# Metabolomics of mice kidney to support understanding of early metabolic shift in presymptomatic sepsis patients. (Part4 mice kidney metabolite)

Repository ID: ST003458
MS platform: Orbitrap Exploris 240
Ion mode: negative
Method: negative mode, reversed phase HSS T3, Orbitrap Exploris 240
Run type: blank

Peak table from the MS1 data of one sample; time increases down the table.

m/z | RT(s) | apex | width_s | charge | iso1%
417.848 | 611 | 2.8e4 | 5 | - | -
588.821 | 611 | 2.3e4 | 5 | - | -
102.957 | 612 | 3.5e4 | 20 | - | -
690.749 | 612 | 2.4e4 | 6 | - | -
365.884 | 612 | 3.3e4 | 12 | - | -
271.893 | 612 | 3.3e4 | 13 | - | -
494.815 | 612 | 2.6e4 | 8 | - | -
218.817 | 613 | 5.0e4 | 122 | - | -
280.869 | 613 | 3.3e4 | 6 | - | -
265.148 | 614 | 3.8e4 | 26 | - | -
575.863 | 614 | 2.6e4 | 7 | - | -
130.940 | 614 | 4.5e4 | 26 | - | -
251.852 | 614 | 3.8e4 | 83 | - | -
398.886 | 614 | 3.5e4 | 9 | - | -
75.009 | 614 | 3.4e4 | 34 | - | -
117.913 | 614 | 3.2e4 | 5 | - | -
396.877 | 614 | 2.8e4 | 5 | - | -
208.922 | 614 | 2.8e4 | 5 | - | -
130.984 | 615 | 4.7e4 | 78 | - | -
418.846 | 615 | 3.8e4 | 96 | - | -
144.910 | 615 | 3.8e4 | 43 | - | -
747.692 | 615 | 3.5e4 | 15 | - | -
573.788 | 615 | 3.2e4 | 11 | - | -
611.717 | 615 | 3.0e4 | 15 | - | -
669.748 | 615 | 3.0e4 | 3 | - | -
210.916 | 615 | 2.6e4 | 3 | - | -
187.889 | 615 | 2.5e4 | 6 | - | -
336.879 | 615 | 2.4e4 | 7 | - | -
212.921 | 616 | 4.8e4 | 41 | - | -
164.897 | 616 | 4.1e4 | 3 | - | -
100.929 | 616 | 3.8e4 | 5 | - | -
173.955 | 616 | 3.4e4 | 7 | - | -
83.952 | 616 | 3.3e4 | 18 | - | -
654.720 | 616 | 3.3e4 | 7 | - | -
244.884 | 616 | 3.2e4 | 10 | - | -
297.925 | 616 | 3.1e4 | 9 | - | -
186.934 | 616 | 3.1e4 | 35 | - | -
301.815 | 616 | 4.5e4 | 3 | - | -
311.843 | 616 | 3.7e4 | 17 | - | -
215.846 | 616 | 3.5e4 | 4 | - | -
